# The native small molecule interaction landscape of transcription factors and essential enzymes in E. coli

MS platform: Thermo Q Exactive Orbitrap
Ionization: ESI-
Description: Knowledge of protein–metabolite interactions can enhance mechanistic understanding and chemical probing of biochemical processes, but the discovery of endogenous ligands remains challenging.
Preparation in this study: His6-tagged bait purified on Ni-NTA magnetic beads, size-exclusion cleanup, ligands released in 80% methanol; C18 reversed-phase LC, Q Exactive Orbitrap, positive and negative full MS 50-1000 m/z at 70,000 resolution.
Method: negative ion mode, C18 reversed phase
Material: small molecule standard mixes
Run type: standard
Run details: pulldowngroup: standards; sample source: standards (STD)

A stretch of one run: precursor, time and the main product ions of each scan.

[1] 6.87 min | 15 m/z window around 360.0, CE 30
strong (>30%): 130.98 146.96 174.95
medium (5-30%): 57.03 118.97 132.98 158.98 160.98 196.94 209.00 220.93 234.94 238.94 248.92 264.90 266.93 276.92 288.94 296.94 310.92 324.94 326.90

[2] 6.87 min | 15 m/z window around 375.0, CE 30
strong (>30%): 146.96 174.95
medium (5-30%): 57.03 87.01 97.06 118.96 130.98 196.94 210.07 236.91 255.23 264.90 280.90 304.91 326.90 340.92 341.22 373.18
weak (<5%): 59.01 91.76 160.98 313.22

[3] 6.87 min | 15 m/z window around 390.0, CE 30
strong (>30%): 118.96 130.98 146.96 160.98 174.95 232.95 264.90 385.19
medium (5-30%): 57.03 87.01 102.99 132.98 148.96 164.93 204.95 236.91 255.23 260.94 308.89 355.18 357.20 386.19

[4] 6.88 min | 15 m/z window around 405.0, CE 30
strong (>30%): 130.98 146.96 174.95
medium (5-30%): 57.03 87.01 102.99 118.96 120.96 132.98 136.93 148.96 158.98 160.98 164.93 220.93 248.92 250.92 274.96 276.92 278.91 288.94 389.25

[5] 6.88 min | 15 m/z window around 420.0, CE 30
strong (>30%): 146.96 174.95
medium (5-30%): 118.96 130.98 132.98 158.98 160.98 164.93 248.92 276.92 288.93 304.91 419.30
weak (<5%): 87.01 175.96 220.93 387.28 389.26

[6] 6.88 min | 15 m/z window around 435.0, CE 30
strong (>30%): 146.96 174.95
medium (5-30%): 118.96 304.91
weak (<5%): 175.96 264.90 434.87

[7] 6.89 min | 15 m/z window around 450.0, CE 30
strong (>30%): 74.02 146.96 174.95 236.91 264.90 310.87 354.86 382.86
medium (5-30%): 57.03 87.01 97.06 118.96 188.97 280.90 326.90 328.89 338.87 356.88 366.87 410.85 424.87 448.31

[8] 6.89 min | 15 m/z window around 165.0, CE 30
strong (>30%): 68.99
medium (5-30%): 102.99 104.99 118.96 130.98 132.98 136.93 146.96
weak (<5%): 103.99 131.98 138.93

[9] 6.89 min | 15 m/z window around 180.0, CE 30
strong (>30%): 118.96 146.96
medium (5-30%): 174.95

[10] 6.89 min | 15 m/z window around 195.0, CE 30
strong (>30%): 61.99 160.98 168.96
medium (5-30%): 57.03 59.01 73.03 87.01 108.99 111.08 118.96 125.10 132.98 135.04 154.95 155.11 163.95 169.96 182.98 188.97 191.03 191.11 195.14

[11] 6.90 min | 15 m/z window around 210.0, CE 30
strong (>30%): 144.01 168.96 180.96 182.98 197.99 204.03 207.01
medium (5-30%): 57.03 59.01 87.01 120.95 125.10 130.98 145.01 152.97 162.95 171.02 171.10 172.00 181.97 182.96 207.14

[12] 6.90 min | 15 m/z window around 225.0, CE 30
strong (>30%): 102.99 130.98 158.98 166.99 180.96 194.98 196.94 196.99
medium (5-30%): 57.03 87.01 118.96 131.98 132.98 146.96 148.97 152.97 160.98 178.93 195.98 196.98 198.94 222.98

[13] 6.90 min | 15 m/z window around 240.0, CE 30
strong (>30%): 146.96 174.95 196.94
medium (5-30%): 87.01 102.99 118.96 120.95 130.98 132.98 150.99 158.98 178.93 188.97 209.00 210.96 216.97 217.97 218.97 238.95
weak (<5%): 57.03 59.01 181.00

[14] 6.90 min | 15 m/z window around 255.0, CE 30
strong (>30%): 255.23
medium (5-30%): 102.99 117.00 130.98
weak (<5%): 74.99 89.01 91.76 103.99 120.95 131.98 132.98 145.00 146.96 148.95 158.98 160.98 174.99 188.97 202.99 214.99 230.98 232.95

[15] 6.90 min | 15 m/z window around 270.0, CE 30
strong (>30%): 102.99 130.98 146.96 158.98 269.25
medium (5-30%): 61.99 96.96 104.98 114.99 117.00 118.96 120.95 122.95 131.98 132.98 134.04 159.98 160.97 174.95 220.93 248.92 270.25

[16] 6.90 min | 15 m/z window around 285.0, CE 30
strong (>30%): 130.98 146.96 174.95
medium (5-30%): 102.99 118.96 131.98 132.98 158.98 160.98 276.92 281.25 283.26 284.27
weak (<5%): 114.99 136.93 159.98 248.92

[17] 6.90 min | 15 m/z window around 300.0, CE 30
strong (>30%): 146.96 174.96
medium (5-30%): 118.96
weak (<5%): 284.03

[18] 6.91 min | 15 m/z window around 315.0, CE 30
strong (>30%): 146.96 174.95 183.01 311.17
medium (5-30%): 57.03 61.99 96.96 99.04 118.96 150.95 160.98 178.95 184.02 188.97 191.94 311.29 312.17
weak (<5%): 87.01 122.96 220.93 236.91 313.17

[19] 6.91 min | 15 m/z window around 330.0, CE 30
strong (>30%): 183.01 325.18 327.31
medium (5-30%): 68.99 74.99 87.01 93.00 97.06 146.96 184.02 311.28 312.28 325.31 326.19 326.31 328.31 329.28 330.29
weak (<5%): 89.04 166.99 174.96 327.18

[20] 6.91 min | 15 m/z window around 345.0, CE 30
strong (>30%): 183.01 310.92 339.20 343.30
medium (5-30%): 57.03 59.01 87.01 130.98 146.96 174.96 180.96 184.02 194.98 220.93 266.93 282.93 296.94 311.28 324.94 339.29 340.20 344.31

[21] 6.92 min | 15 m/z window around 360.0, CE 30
strong (>30%): 130.98 146.96 174.95
medium (5-30%): 87.01 96.96 118.96 132.98 158.98 160.98 180.97 194.98 196.94 220.93 234.94 248.92 264.90 266.93 276.92 280.90 310.92 324.94 326.90

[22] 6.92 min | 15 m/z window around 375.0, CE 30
strong (>30%): 146.96 174.95
medium (5-30%): 57.03 83.05 97.06 118.96 196.94 210.07 220.93 236.91 264.90 304.91 326.90 340.92 373.18
weak (<5%): 73.03 87.01 248.92 280.90 341.22 342.23 357.19

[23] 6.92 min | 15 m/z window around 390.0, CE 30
strong (>30%): 118.96 130.98 146.96 174.96 232.95 264.90 385.19
medium (5-30%): 87.01 102.99 104.98 132.98 148.96 160.98 164.93 204.95 222.92 234.94 236.91 250.92 260.94 355.18 386.19

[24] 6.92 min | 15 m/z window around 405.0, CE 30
strong (>30%): 130.98 146.96 174.96
medium (5-30%): 57.03 87.01 102.99 117.00 118.96 120.96 132.98 136.93 148.96 158.98 160.98 164.93 220.93 222.92 248.92 274.96 276.92 278.91 288.94

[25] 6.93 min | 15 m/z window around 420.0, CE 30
strong (>30%): 146.96 174.95
medium (5-30%): 118.96 130.98 132.98 158.98 160.98 220.93 248.92 276.92 288.94 304.91 389.26 419.30
weak (<5%): 164.93 175.96 326.90 387.27

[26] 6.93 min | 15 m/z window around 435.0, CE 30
strong (>30%): 146.96 174.95
medium (5-30%): 118.97 304.91 434.87
weak (<5%): 175.96

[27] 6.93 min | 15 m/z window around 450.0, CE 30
strong (>30%): 74.02 146.96 174.96 236.91 264.90 382.86
medium (5-30%): 57.03 59.01 87.01 118.96 188.97 280.90 310.87 326.90 328.88 338.87 354.86 366.87 385.19 410.85 424.87 448.31

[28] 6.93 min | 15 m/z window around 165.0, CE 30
strong (>30%): 68.99 130.98
medium (5-30%): 102.99 104.99 118.96 132.98 136.93 146.96
weak (<5%): 103.99 131.98 138.93

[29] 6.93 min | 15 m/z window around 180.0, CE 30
strong (>30%): 118.96 146.96
medium (5-30%): 174.95

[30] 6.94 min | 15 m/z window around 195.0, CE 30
strong (>30%): 61.99 160.98 168.96
medium (5-30%): 57.03 59.01 87.01 97.06 113.06 118.96 125.10 135.04 137.10 154.95 155.11 163.95 169.96 178.93 182.98 188.97 191.03 191.11 195.03
